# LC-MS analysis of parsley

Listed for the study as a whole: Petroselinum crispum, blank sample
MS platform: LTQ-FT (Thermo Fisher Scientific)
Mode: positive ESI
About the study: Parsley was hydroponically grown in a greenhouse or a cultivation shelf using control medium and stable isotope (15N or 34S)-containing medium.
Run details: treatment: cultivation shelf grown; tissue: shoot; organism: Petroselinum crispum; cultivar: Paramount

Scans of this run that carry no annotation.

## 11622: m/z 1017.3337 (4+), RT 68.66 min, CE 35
519.3173: 33; 736.9135: 32; 843.7797: 25; 878.3497: 36; 879.5226: 44; 908.1244: 33; 970.7437: 70; 980.9370: 28; 998.4653: 100; 1021.2268: 40; 1063.4368: 54; 1076.9541: 42; 1087.5919: 43; 1154.8933: 52; 1180.9072: 40; 1192.1704: 26; 1219.4667: 40; 1247.2344: 43

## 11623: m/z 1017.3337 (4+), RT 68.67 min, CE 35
324.2418: 16; 765.4966: 15; 767.1410: 19; 836.2822: 45; 847.6992: 20; 854.6688: 32; 887.5331: 19; 930.3782: 15; 936.4952: 16; 952.9164: 19; 961.6035: 16; 968.9236: 15; 970.7867: 22; 973.7437: 30; 980.3038: 28; 998.0614: 44; 998.7947: 100; 1406.8118: 21

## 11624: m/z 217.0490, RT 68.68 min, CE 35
144.9887: 2; 161.0858: 8; 173.1375: 16; 184.9728: 33; 188.9996: 27; 199.0616: 5; 201.9775: 100

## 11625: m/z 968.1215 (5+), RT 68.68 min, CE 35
410.2861: 13; 770.5699: 12; 786.4823: 10; 872.5620: 47; 873.2156: 20; 909.6234: 17; 946.0070: 58; 946.6768: 23; 1045.4294: 37; 1054.6042: 25; 1061.8748: 10; 1066.5073: 14; 1070.7610: 28; 1102.6494: 45; 1103.2509: 100; 1107.3361: 18; 1255.2146: 19; 1261.5356: 32

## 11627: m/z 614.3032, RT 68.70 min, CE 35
269.1824: 12; 315.2601: 16; 341.2120: 13; 370.3897: 17; 391.3621: 15; 415.2278: 16; 460.2978: 12; 527.8796: 12; 534.7823: 18; 554.3815: 18; 555.4040: 26; 557.3859: 27; 577.7806: 16; 582.2706: 17; 587.3314: 12; 595.1965: 57; 596.1116: 100; 597.0201: 23

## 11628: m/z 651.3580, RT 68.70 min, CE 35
271.0900: 100; 403.1746: 2; 433.1331: 5; 475.2620: 2; 519.1682: 55; 565.1786: 4; 633.3918: 4

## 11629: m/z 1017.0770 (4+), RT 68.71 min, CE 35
437.2298: 29; 482.8429: 36; 564.2224: 31; 695.8409: 31; 707.1921: 32; 732.0655: 32; 818.5348: 31; 847.1851: 33; 854.4211: 41; 882.7443: 36; 901.5862: 29; 949.6675: 40; 966.5920: 37; 982.8013: 47; 987.7618: 52; 998.5707: 100; 1064.2126: 40; 1247.7771: 45

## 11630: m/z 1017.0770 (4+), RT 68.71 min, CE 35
815.7666: 33; 816.5984: 36; 854.4272: 24; 875.2828: 24; 878.8534: 51; 957.8901: 51; 970.7578: 84; 971.7694: 33; 999.4238: 46; 1063.8032: 48; 1077.5813: 36; 1120.2762: 18; 1155.6187: 100; 1183.3350: 20; 1198.2722: 30; 1212.7594: 47; 1247.5693: 27; 1416.8843: 30

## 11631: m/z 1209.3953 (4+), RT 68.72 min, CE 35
764.6064: 9; 839.1038: 24; 878.1400: 19; 899.5393: 31; 904.6199: 15; 1028.5708: 32; 1151.7731: 100; 1172.0686: 26; 1182.2395: 52; 1190.9265: 30; 1191.9099: 74; 1296.3168: 35; 1362.9532: 18; 1467.7701: 13; 1580.5267: 16

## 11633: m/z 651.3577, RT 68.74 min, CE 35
271.1472: 100; 433.1360: 6; 475.0624: 3; 519.1323: 68; 565.1478: 5; 633.3824: 3

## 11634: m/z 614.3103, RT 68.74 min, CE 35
328.1516: 14; 431.1479: 17; 449.2002: 20; 497.3826: 19; 528.1843: 21; 529.2976: 17; 539.4238: 14; 547.6931: 17; 568.4885: 29; 569.5659: 15; 570.7672: 18; 577.4210: 27; 595.7051: 100; 596.6061: 28; 597.4594: 15; 598.0726: 22; 598.8370: 16; 605.1308: 21

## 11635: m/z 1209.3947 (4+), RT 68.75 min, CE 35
737.7390: 47; 860.4026: 50; 884.7218: 36; 899.1014: 31; 991.9797: 14; 994.7118: 22; 1010.0330: 100; 1144.4709: 26; 1146.8706: 26; 1151.8081: 5; 1181.3672: 8; 1190.1892: 9; 1190.9174: 22; 1191.8044: 9; 1376.8721: 17; 1530.3838: 70

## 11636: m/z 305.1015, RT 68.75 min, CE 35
203.0219: 100; 287.1373: 3

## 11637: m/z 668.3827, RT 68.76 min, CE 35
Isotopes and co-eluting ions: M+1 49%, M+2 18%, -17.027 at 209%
292.1890: 16; 383.0103: 28; 471.5006: 21; 476.7257: 20; 495.7750: 17; 502.2873: 33; 550.3665: 17; 579.4436: 30; 605.2322: 15; 620.9256: 18; 624.5078: 18; 630.8109: 19; 633.4040: 35; 636.5073: 22; 649.7980: 81; 650.5753: 100; 651.4317: 24; 652.8160: 38

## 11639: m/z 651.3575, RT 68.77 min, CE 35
271.0823: 100; 433.1242: 4; 475.2516: 4; 519.1346: 63; 565.1463: 5; 632.8217: 3

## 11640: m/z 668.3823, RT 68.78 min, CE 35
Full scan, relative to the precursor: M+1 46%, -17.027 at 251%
287.1331: 65; 342.8475: 51; 454.4479: 34; 469.2835: 33; 471.6835: 38; 558.6895: 34; 592.3058: 47; 594.4702: 36; 608.2014: 54; 613.1749: 36; 622.3888: 100; 624.2420: 51; 631.9633: 54; 636.2026: 35; 636.9135: 38; 640.9733: 75; 650.1669: 100; 651.3966: 94

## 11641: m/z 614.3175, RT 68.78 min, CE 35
466.5181: 14; 479.0665: 10; 503.4155: 12; 505.0002: 21; 513.4211: 18; 533.5781: 11; 547.7353: 14; 549.4759: 11; 553.5609: 10; 555.2399: 11; 569.5998: 12; 572.8607: 19; 578.0824: 16; 586.9241: 13; 590.8519: 15; 595.4008: 67; 596.3495: 100; 597.4985: 12

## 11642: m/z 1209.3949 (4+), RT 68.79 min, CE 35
883.4517: 45; 937.1891: 18; 956.4340: 9; 1056.6405: 7; 1065.2258: 6; 1146.9020: 10; 1165.2968: 8; 1190.6842: 100; 1191.3892: 14; 1236.6060: 21; 1307.9998: 8; 1817.3231: 7

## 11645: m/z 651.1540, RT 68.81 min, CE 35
271.0863: 100; 433.0640: 5; 475.2348: 3; 501.2803: 2; 519.1435: 63; 565.0478: 5

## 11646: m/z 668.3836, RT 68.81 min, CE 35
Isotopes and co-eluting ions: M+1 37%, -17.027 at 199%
219.2018: 24; 274.9890: 25; 284.2083: 29; 327.2577: 27; 411.8707: 31; 471.2651: 51; 488.8984: 24; 592.8272: 38; 594.7488: 28; 604.1733: 29; 607.5178: 27; 624.0331: 32; 632.5988: 21; 633.4088: 42; 635.7767: 38; 645.1226: 24; 649.6441: 100; 650.3212: 34

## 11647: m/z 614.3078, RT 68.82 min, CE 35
215.2186: 13; 311.2580: 14; 318.6812: 19; 337.1345: 14; 383.4183: 16; 388.0869: 19; 436.3688: 19; 458.7469: 22; 478.1486: 16; 479.7899: 21; 492.2991: 14; 521.4786: 15; 555.3576: 18; 560.5119: 23; 577.3525: 17; 587.0153: 21; 595.3394: 100; 596.2933: 85

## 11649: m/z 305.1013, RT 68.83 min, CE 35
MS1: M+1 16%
202.9834: 100; 287.2280: 3

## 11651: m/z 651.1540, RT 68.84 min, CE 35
184.1056: 2; 271.1549: 100; 403.2961: 3; 433.1107: 5; 475.1771: 4; 519.2199: 64; 565.1534: 6

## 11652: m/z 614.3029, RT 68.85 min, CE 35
343.0752: 31; 417.0931: 42; 446.8011: 35; 460.3395: 55; 464.0291: 36; 469.2966: 43; 472.2445: 40; 478.2372: 37; 480.2313: 74; 533.7526: 43; 541.7425: 37; 567.0773: 43; 570.5562: 64; 585.4315: 32; 595.2188: 71; 595.8556: 100; 596.5901: 95; 605.5329: 100

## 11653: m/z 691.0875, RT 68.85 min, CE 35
201.1991: 22; 347.3290: 26; 361.9973: 13; 420.4603: 18; 427.3528: 20; 552.6299: 15; 559.4362: 15; 566.4816: 18; 597.1504: 20; 601.6666: 16; 629.3517: 25; 631.4366: 28; 641.6054: 13; 645.0645: 15; 647.6002: 14; 666.5804: 27; 672.4592: 100; 673.5579: 97

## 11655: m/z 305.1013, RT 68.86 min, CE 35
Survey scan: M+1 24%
202.9711: 100; 287.2038: 3

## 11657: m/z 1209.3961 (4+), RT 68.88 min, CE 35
752.9089: 66; 800.5369: 48; 809.4992: 45; 959.2726: 49; 1042.9631: 62; 1047.7981: 55; 1126.4153: 68; 1143.2349: 96; 1152.8035: 54; 1171.8033: 71; 1182.1252: 100; 1192.0519: 92; 1285.4199: 60; 1460.6890: 74; 1517.6019: 73; 1601.8611: 57; 1656.1271: 47; 1800.1119: 76

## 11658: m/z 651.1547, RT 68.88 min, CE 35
271.1682: 100; 433.1340: 5; 475.1885: 4; 501.1774: 2; 519.2394: 63; 565.1411: 6; 632.4186: 2; 633.3275: 2

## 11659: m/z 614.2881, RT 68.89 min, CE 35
219.8107: 11; 283.2649: 15; 384.2426: 11; 401.3448: 10; 505.7349: 12; 530.8002: 15; 539.4847: 10; 549.9711: 14; 553.6866: 11; 558.5793: 12; 568.0895: 11; 583.4030: 33; 586.9252: 10; 591.5956: 20; 595.5577: 100; 596.5168: 27; 597.3404: 17; 598.3204: 13

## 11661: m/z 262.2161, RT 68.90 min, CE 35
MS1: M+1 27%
203.1084: 100

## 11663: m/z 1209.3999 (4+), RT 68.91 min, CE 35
365.3897: 33; 718.3807: 33; 774.6115: 75; 808.5252: 58; 881.2543: 59; 894.3933: 80; 1044.7168: 33; 1047.6182: 38; 1080.8463: 33; 1105.2085: 41; 1147.6224: 33; 1191.3716: 94; 1330.8904: 46; 1460.0802: 83; 1507.8776: 51; 1757.0106: 38; 1878.3967: 100; 1923.4778: 39

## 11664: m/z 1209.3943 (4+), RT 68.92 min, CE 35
468.4958: 26; 513.0745: 46; 622.2201: 25; 674.6594: 25; 885.7274: 31; 912.5682: 19; 988.5243: 54; 1081.1842: 60; 1125.9401: 68; 1147.8479: 41; 1155.1028: 23; 1173.3225: 24; 1178.4941: 52; 1185.4365: 52; 1191.9775: 100; 1294.3643: 80; 1567.1431: 49; 1800.4061: 36

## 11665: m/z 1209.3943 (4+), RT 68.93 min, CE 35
707.5539: 45; 785.8766: 16; 957.5725: 58; 1077.5345: 15; 1119.7136: 35; 1164.2905: 55; 1165.3167: 100; 1182.0751: 89; 1191.2314: 30; 1193.0469: 33; 1452.1407: 19; 1528.0494: 37

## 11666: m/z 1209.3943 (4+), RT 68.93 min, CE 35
843.1234: 67; 859.2932: 43; 900.6576: 34; 1035.9805: 34; 1047.5046: 40; 1120.8014: 37; 1126.4622: 59; 1130.5908: 45; 1261.4211: 71; 1280.9847: 30; 1289.2292: 30; 1290.1617: 68; 1367.0358: 27; 1446.3359: 30; 1460.0736: 49; 1476.7648: 100; 1507.2787: 35; 1559.3390: 52

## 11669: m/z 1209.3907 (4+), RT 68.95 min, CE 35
629.3439: 28; 641.3922: 53; 852.2144: 37; 865.0795: 90; 915.7073: 39; 999.9924: 24; 1029.2263: 22; 1072.8904: 24; 1080.3721: 22; 1110.0964: 27; 1145.6012: 29; 1164.0349: 18; 1181.7911: 30; 1187.2859: 22; 1276.0110: 18; 1303.2960: 100; 1464.1301: 35; 1567.6681: 20

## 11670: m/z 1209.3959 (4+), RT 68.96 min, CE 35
512.6013: 42; 571.4464: 38; 657.7126: 42; 691.4061: 56; 865.3005: 100; 867.3563: 24; 1077.3519: 13; 1094.1539: 16; 1147.6478: 11; 1168.4213: 30; 1190.6458: 14; 1460.1830: 86; 1920.2242: 58; 1933.1082: 61

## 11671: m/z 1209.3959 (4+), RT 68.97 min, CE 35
585.6209: 70; 706.2060: 83; 848.6046: 68; 876.9327: 55; 885.3969: 40; 942.5541: 51; 975.9143: 13; 1046.3203: 10; 1080.7091: 26; 1096.0764: 50; 1116.9749: 20; 1160.1731: 100; 1172.6891: 48; 1191.2379: 13; 1192.4310: 60; 1464.2488: 33

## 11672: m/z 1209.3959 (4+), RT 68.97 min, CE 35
417.0153: 16; 901.3644: 29; 1008.3743: 19; 1046.3225: 13; 1047.7070: 30; 1147.9279: 32; 1165.0773: 19; 1191.6746: 46; 1228.6466: 22; 1255.4780: 18; 1261.5227: 100; 1273.9386: 17; 1358.5406: 17; 1390.2908: 14; 1428.2311: 35; 1459.3781: 29; 1476.7267: 25; 1599.5376: 14

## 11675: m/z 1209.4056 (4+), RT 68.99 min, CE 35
357.9746: 12; 467.2708: 34; 554.4890: 15; 625.4934: 24; 777.2215: 43; 787.5566: 47; 890.4761: 20; 931.0530: 17; 1036.5381: 40; 1047.5354: 14; 1063.0847: 22; 1180.9149: 100; 1182.0492: 12; 1191.3867: 22; 1191.9946: 31; 1350.6836: 40; 1586.5409: 22; 1866.2975: 23

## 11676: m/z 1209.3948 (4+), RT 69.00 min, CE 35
507.0293: 22; 824.7780: 19; 843.4175: 17; 927.3301: 20; 950.0341: 17; 1038.5419: 19; 1191.6650: 48; 1249.4764: 22; 1409.0006: 32; 1451.5055: 54; 1453.5248: 14; 1472.3561: 17; 1476.5048: 100; 1477.1385: 16; 1542.1382: 16; 1756.8274: 47; 1757.9343: 26; 1866.2445: 15

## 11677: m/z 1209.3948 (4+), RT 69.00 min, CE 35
572.4327: 32; 663.4595: 32; 777.7404: 29; 829.7899: 14; 884.5043: 11; 977.4889: 47; 1025.8657: 42; 1047.8251: 39; 1074.7122: 100; 1143.2322: 47; 1190.8118: 70; 1336.0066: 67; 1357.6121: 10; 1360.1288: 15; 1470.1417: 88

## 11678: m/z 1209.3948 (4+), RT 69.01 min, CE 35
879.8184: 17; 1037.9451: 44; 1117.9102: 17; 1142.1760: 26; 1253.0422: 30; 1255.3210: 25; 1261.5735: 25; 1394.0038: 41; 1423.8398: 22; 1427.8677: 47; 1438.0262: 25; 1460.9314: 22; 1464.6302: 65; 1476.7657: 100; 1676.2963: 31; 1766.2120: 25; 1792.4794: 19; 1866.9066: 19

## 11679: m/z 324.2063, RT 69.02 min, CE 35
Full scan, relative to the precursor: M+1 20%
212.1361: 3; 268.1789: 100

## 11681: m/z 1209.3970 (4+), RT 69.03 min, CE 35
742.4421: 10; 827.7346: 6; 849.6653: 6; 894.8458: 7; 914.4266: 12; 955.7494: 6; 1025.2041: 6; 1048.7948: 9; 1164.7542: 8; 1348.8472: 9; 1358.8710: 9; 1393.8536: 6; 1461.0940: 27; 1476.1611: 17; 1476.8114: 100; 1532.0753: 8; 1673.2284: 9; 1679.9518: 6

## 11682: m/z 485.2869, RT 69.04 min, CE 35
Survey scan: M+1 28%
277.2150: 14; 313.2268: 17; 315.1873: 20; 337.3543: 11; 350.9074: 39; 369.4387: 28; 387.2755: 23; 417.7173: 12; 425.1006: 20; 427.2016: 12; 439.0201: 41; 443.7080: 45; 449.1275: 30; 457.1009: 39; 466.5650: 52; 467.4310: 100; 468.4123: 13; 476.1251: 40

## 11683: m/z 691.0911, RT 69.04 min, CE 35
270.1973: 27; 359.0513: 18; 362.2203: 14; 363.1623: 17; 367.3198: 16; 509.1291: 15; 535.5887: 25; 604.4642: 28; 629.2786: 15; 653.9196: 14; 658.2415: 15; 659.9824: 25; 660.8678: 23; 663.2657: 13; 667.8713: 16; 672.3293: 100; 673.2239: 40; 673.8532: 30

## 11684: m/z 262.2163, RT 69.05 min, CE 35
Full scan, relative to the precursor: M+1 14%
203.1552: 100; 244.1784: 2

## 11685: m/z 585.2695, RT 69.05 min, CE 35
237.1768: 9; 271.1633: 21; 284.8013: 6; 286.2765: 14; 287.2608: 13; 297.1943: 49; 299.2667: 89; 300.1587: 6; 301.1492: 6; 462.2703: 100; 463.3754: 33; 511.4705: 10; 525.4677: 6; 540.6204: 5; 541.4904: 7; 566.5201: 20; 567.4210: 28; 568.4111: 12

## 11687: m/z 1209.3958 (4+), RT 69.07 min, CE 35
522.8004: 11; 654.1567: 8; 950.4851: 14; 951.6550: 9; 1037.4011: 15; 1165.2433: 15; 1171.9810: 11; 1189.8645: 9; 1261.7327: 11; 1262.4429: 8; 1393.5574: 25; 1394.2325: 9; 1427.7654: 26; 1476.7352: 100; 1477.9393: 10; 1742.3046: 12; 1893.0328: 20; 1917.0349: 13

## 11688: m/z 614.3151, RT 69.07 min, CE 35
328.0416: 15; 358.0424: 15; 367.2091: 12; 369.3210: 21; 409.1245: 12; 431.5304: 14; 447.7385: 14; 448.8782: 16; 452.2792: 25; 479.6868: 15; 499.3171: 12; 528.5975: 27; 533.1513: 16; 595.4073: 81; 596.3699: 100; 597.1352: 12; 597.7657: 14; 605.0142: 11

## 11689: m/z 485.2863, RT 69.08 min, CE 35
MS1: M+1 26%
206.0022: 11; 211.0673: 11; 236.8379: 11; 259.3126: 11; 313.3003: 14; 349.0032: 12; 351.0097: 39; 411.2948: 15; 417.7286: 21; 426.2647: 13; 439.2087: 31; 457.4011: 16; 461.3902: 11; 466.5358: 48; 467.4059: 100; 468.5114: 20; 475.6699: 34; 476.4536: 17

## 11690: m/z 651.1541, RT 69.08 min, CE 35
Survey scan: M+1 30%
271.0950: 100; 272.1076: 17; 433.2295: 5; 501.1719: 2; 519.1653: 61; 520.2669: 13; 565.1442: 6; 633.4045: 5

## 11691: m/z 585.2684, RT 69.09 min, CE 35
237.2218: 6; 271.1936: 14; 286.2542: 11; 287.3365: 15; 297.1523: 77; 298.1884: 16; 299.2017: 100; 301.2706: 7; 419.2476: 6; 462.2819: 94; 463.3566: 39; 464.4279: 7; 539.0246: 8; 540.5375: 12; 541.4333: 17; 566.5353: 12; 567.3818: 33; 568.4534: 14

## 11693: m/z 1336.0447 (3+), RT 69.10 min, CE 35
488.2820: 22; 688.9763: 44; 726.5338: 15; 968.7367: 37; 1080.4772: 33; 1265.3647: 26; 1267.6665: 34; 1283.5295: 76; 1291.2656: 22; 1308.6846: 22; 1310.0037: 57; 1369.3749: 23; 1423.9567: 33; 1475.9150: 47; 1524.0756: 16; 1552.7506: 45; 1573.8812: 35; 1617.4398: 100

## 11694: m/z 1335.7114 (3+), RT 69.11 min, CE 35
817.6660: 19; 877.8354: 14; 1054.1917: 12; 1183.0839: 17; 1243.7939: 39; 1296.4487: 52; 1299.6074: 38; 1370.1871: 36; 1419.1105: 96; 1476.2440: 48; 1617.4718: 100

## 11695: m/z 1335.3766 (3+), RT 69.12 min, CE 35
975.7716: 22; 1125.4680: 100; 1264.7028: 76; 1274.4888: 28; 1298.6923: 24; 1316.8820: 76; 1476.1188: 40; 1772.1556: 38

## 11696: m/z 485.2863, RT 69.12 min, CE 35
256.9937: 19; 287.8943: 22; 341.2474: 27; 365.1122: 24; 372.8441: 28; 387.4729: 21; 391.7808: 18; 400.0007: 23; 411.2896: 39; 423.2201: 21; 425.2578: 23; 444.0771: 18; 448.1292: 19; 449.3436: 37; 466.2925: 19; 467.3247: 100; 468.4306: 28; 475.6762: 52

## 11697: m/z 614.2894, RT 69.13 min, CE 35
304.0499: 16; 327.9847: 22; 367.2850: 18; 413.3315: 32; 420.4531: 21; 457.1111: 19; 490.2448: 15; 515.6111: 16; 533.2252: 14; 551.8792: 34; 556.9781: 17; 567.4555: 14; 578.4402: 25; 581.2407: 43; 595.2830: 100; 596.2316: 70; 598.9441: 31; 605.3239: 32

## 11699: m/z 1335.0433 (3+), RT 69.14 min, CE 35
759.4982: 37; 772.2073: 14; 831.4217: 26; 861.0355: 19; 1078.3247: 40; 1093.1553: 35; 1099.1890: 20; 1121.4032: 21; 1127.4241: 41; 1261.1985: 26; 1267.0234: 27; 1291.5704: 15; 1303.1213: 20; 1313.5972: 29; 1321.4175: 22; 1563.7982: 27; 1608.0255: 100; 1617.5105: 56

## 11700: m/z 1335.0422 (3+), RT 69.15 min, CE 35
462.2719: 12; 624.3369: 13; 700.6019: 25; 933.8923: 18; 1008.7625: 12; 1027.0345: 22; 1078.4187: 12; 1215.9082: 14; 1291.2850: 31; 1475.8441: 38; 1508.5050: 23; 1565.6313: 22; 1574.4349: 59; 1584.9310: 30; 1608.6837: 19; 1609.9769: 49; 1617.4133: 100; 1618.3490: 15
